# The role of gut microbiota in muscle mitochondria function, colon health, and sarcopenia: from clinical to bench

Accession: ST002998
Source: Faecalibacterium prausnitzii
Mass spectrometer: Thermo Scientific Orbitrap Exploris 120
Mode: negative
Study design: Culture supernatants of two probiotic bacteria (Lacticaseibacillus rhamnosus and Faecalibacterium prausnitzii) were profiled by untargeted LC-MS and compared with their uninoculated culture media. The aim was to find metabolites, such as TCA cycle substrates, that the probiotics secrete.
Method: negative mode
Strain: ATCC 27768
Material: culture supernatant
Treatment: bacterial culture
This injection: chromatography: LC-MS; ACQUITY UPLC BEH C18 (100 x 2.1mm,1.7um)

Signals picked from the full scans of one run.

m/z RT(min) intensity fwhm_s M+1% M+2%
629.3 4.00 1.5e6 3 34 -
297.1 4.00 5.8e5 3 - -
319.1 4.00 5.7e5 3 - -
733.3 4.00 5.3e5 5 33 -
185.1 4.00 3.8e5 3 - -
353.0 4.00 3.6e5 6 - -
329.1 4.00 3.0e5 5 - -
343.1 4.00 2.2e5 6 - -
447.1 4.00 2.0e5 3 - -
406.7 4.00 1.8e5 3 - -
606.3 4.00 1.8e5 4 - -
104.0 4.00 1.4e5 7 - -
624.3 4.00 1.4e5 6 - -
448.1 4.00 1.3e5 7 - -
704.3 4.01 2.7e6 3 34 11
274.1 4.01 1.1e6 7 - -
352.2 4.01 6.2e5 3 - -
243.6 4.01 5.0e5 3 - -
570.3 4.01 4.7e5 4 - -
674.3 4.01 4.2e5 3 48 -
755.4 4.01 4.2e5 4 44 -
371.1 4.01 4.0e5 6 - -
336.6 4.01 3.0e5 3 - -
549.3 4.01 2.8e5 5 31 -
495.7 4.01 2.5e5 3 - -
91.0 4.01 1.6e5 9 - -
512.2 4.01 1.4e5 3 - -
95.0 4.01 1.3e5 13 - -
351.7 4.02 1.6e6 3 9 -
459.2 4.02 7.6e5 7 - -
327.2 4.02 7.5e5 3 - -
175.0 4.02 7.1e5 3 - -
519.2 4.02 6.6e5 3 20 -
270.1 4.02 4.7e5 3 - -
658.3 4.02 3.9e5 3 41 -
766.8 4.02 3.7e5 5 - -
258.0 4.02 3.5e5 5 - -
645.3 4.02 3.3e5 5 - -
673.3 4.02 2.9e5 3 - -
316.1 4.02 2.8e5 4 - -
211.0 4.02 2.0e5 5 - -
738.3 4.02 1.9e5 4 - -
693.3 4.02 1.8e5 3 - -
260.1 4.03 2.2e6 3 - -
426.7 4.03 1.9e6 3 14 -
854.4 4.03 1.4e6 3 33 14
613.3 4.03 1.3e6 5 38 19
427.2 4.03 8.0e5 2 - -
667.3 4.03 5.4e5 4 34 24
610.2 4.03 5.3e5 6 - -
394.2 4.03 5.0e5 4 - -
766.3 4.03 4.5e5 7 45 -
667.8 4.03 4.0e5 4 - -
789.4 4.03 2.8e5 4 - -
746.4 4.03 2.6e5 4 - -
399.2 4.03 2.5e5 3 31 -
716.3 4.03 1.6e5 2 - -
394.7 4.03 1.6e5 5 - -
661.3 4.03 1.5e5 5 - -
618.3 4.03 1.5e5 4 - -
681.3 4.03 1.4e5 6 - -
374.2 4.04 2.3e6 4 13 -
244.1 4.04 1.9e6 4 - -
202.0 4.04 8.6e5 3 - -
557.2 4.04 3.5e5 3 - -
609.3 4.04 3.3e5 5 - -
471.2 4.04 2.8e5 6 - -
721.8 4.04 2.7e5 7 - -
542.2 4.04 2.6e5 5 - -
361.7 4.04 2.6e5 3 - -
356.1 4.04 2.5e5 4 - -
273.1 4.04 2.5e5 3 - -
690.3 4.04 2.4e5 7 - -
477.2 4.04 2.4e5 5 - -
724.3 4.04 1.9e5 4 - -
574.8 4.06 2.6e6 3 - -
580.8 4.06 1.3e6 5 - -
229.1 4.06 1.2e6 3 - -
583.2 4.06 7.9e5 5 - -
1149.6 4.06 7.6e5 4 60 24
357.1 4.06 7.3e5 5 - -
602.2 4.06 6.4e5 4 34 -
171.0 4.06 6.3e5 4 - -
315.1 4.06 6.2e5 4 - -
412.2 4.06 5.5e5 4 37 -
369.0 4.06 3.8e5 4 - -
339.0 4.06 3.8e5 5 27 -
301.1 4.06 3.3e5 4 - -
825.4 4.06 3.1e5 3 48 -
701.3 4.06 2.6e5 2 - -
412.7 4.06 2.5e5 3 - -
775.3 4.06 1.8e5 5 - -
486.2 4.06 1.7e5 14 - -
350.1 4.06 1.5e5 3 - -
452.3 4.06 1.4e5 4 - -
449.6 4.06 1.3e5 4 - -
774.3 4.06 1.3e5 3 - -
266.1 4.07 2.6e6 3 - -
607.2 4.07 1.1e6 3 34 -
242.1 4.07 8.3e5 3 - -
